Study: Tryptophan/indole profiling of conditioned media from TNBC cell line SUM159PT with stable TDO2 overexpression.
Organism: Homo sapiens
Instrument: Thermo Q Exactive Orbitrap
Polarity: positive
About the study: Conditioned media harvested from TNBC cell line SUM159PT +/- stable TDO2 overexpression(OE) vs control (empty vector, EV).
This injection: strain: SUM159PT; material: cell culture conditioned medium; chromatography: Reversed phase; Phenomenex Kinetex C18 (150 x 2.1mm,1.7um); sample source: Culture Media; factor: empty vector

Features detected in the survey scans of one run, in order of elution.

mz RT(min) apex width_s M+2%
105.003 0.56 5.2e5 2 -
77.999 0.56 5.1e5 3 -
162.007 0.56 4.8e5 2 -
109.521 0.56 4.6e5 2 -
222.961 0.56 4.6e5 2 -
104.523 0.56 4.6e5 2 -
275.938 0.56 4.6e5 2 -
192.976 0.56 4.4e5 2 -
190.944 0.56 4.4e5 2 -
126.972 0.56 4.4e5 3 -
149.953 0.56 4.3e5 2 -
125.002 0.56 4.2e5 3 -
233.966 0.56 4.2e5 2 -
196.016 0.56 4.1e5 2 -
181.988 0.56 4.0e5 2 -
72.009 0.56 3.8e5 2 -
289.926 0.56 3.5e5 3 -
68.993 0.56 3.5e5 2 -
72.028 0.56 3.4e5 2 -
109.042 0.56 3.4e5 2 -
224.011 0.56 3.4e5 2 -
194.966 0.56 3.3e5 3 -
180.044 0.56 3.2e5 2 -
106.029 0.56 3.2e5 1 -
116.976 0.56 3.2e5 3 -
168.010 0.56 3.1e5 2 -
71.529 0.56 3.1e5 2 -
174.953 0.56 3.1e5 2 -
328.915 0.56 2.9e5 1 -
101.053 0.56 2.8e5 2 -
101.528 0.56 2.8e5 2 -
167.998 0.56 2.8e5 3 -
93.015 0.56 2.7e5 3 -
187.998 0.56 2.7e5 1 -
112.967 0.56 2.7e5 3 -
213.018 0.56 2.6e5 2 -
182.033 0.56 2.6e5 2 -
161.050 0.56 2.6e5 3 -
113.035 0.56 2.4e5 2 -
89.008 0.56 2.4e5 3 -
68.982 0.56 2.4e5 2 -
110.518 0.56 2.3e5 2 -
138.511 0.56 2.3e5 2 -
170.041 0.56 2.3e5 1 -
86.992 0.56 2.2e5 1 -
194.975 0.56 2.2e5 2 -
179.990 0.56 2.2e5 2 -
165.051 0.56 2.2e5 1 -
177.051 0.56 2.2e5 1 -
293.971 0.56 2.1e5 2 -
203.976 0.56 2.1e5 2 -
236.949 0.56 2.1e5 2 -
106.023 0.56 2.1e5 2 -
225.986 0.56 2.0e5 1 -
257.019 0.56 2.0e5 2 -
136.008 0.56 2.0e5 2 -
96.961 0.56 2.0e5 3 -
88.981 0.56 2.0e5 3 -
111.519 0.56 2.0e5 2 -
92.541 0.56 1.9e5 3 -
183.985 0.56 1.9e5 2 -
115.028 0.56 1.8e5 2 -
104.532 0.56 1.8e5 2 -
95.542 0.56 1.8e5 2 -
153.993 0.56 1.7e5 2 -
218.983 0.56 1.7e5 1 -
126.983 0.56 1.7e5 2 -
269.920 0.56 1.6e5 1 -
195.993 0.56 1.5e5 2 -
174.991 0.56 1.4e5 2 -
302.914 0.56 1.4e5 1 -
309.948 0.56 1.3e5 2 -
114.971 0.56 1.3e5 3 -
186.018 0.56 1.3e5 2 -
218.939 0.56 1.2e5 2 -
163.491 0.56 1.1e5 2 -
80.034 0.56 1.1e5 3 -
96.535 0.56 9.2e4 2 -
71.531 0.56 8.4e4 2 -
139.963 0.56 5.4e5 2 -
214.917 0.56 5.3e5 1 -
232.928 0.56 4.7e5 2 -
122.019 0.56 4.3e5 3 -
81.014 0.56 4.1e5 2 -
230.889 0.56 3.6e5 2 -
147.516 0.56 3.6e5 2 -
99.012 0.56 3.3e5 3 -
97.534 0.56 3.1e5 2 -
287.888 0.56 2.9e5 2 -
234.961 0.56 2.7e5 2 -
99.010 0.56 2.5e5 3 -
72.937 0.56 2.2e5 2 -
154.486 0.56 2.1e5 2 -
186.981 0.56 1.9e5 2 -
273.954 0.56 1.8e5 2 -
92.041 0.56 1.7e5 3 -
92.024 0.56 1.3e5 2 -
138.480 0.56 1.3e5 2 -
245.985 0.56 1.3e5 2 -
80.988 0.56 8.9e4 2 -
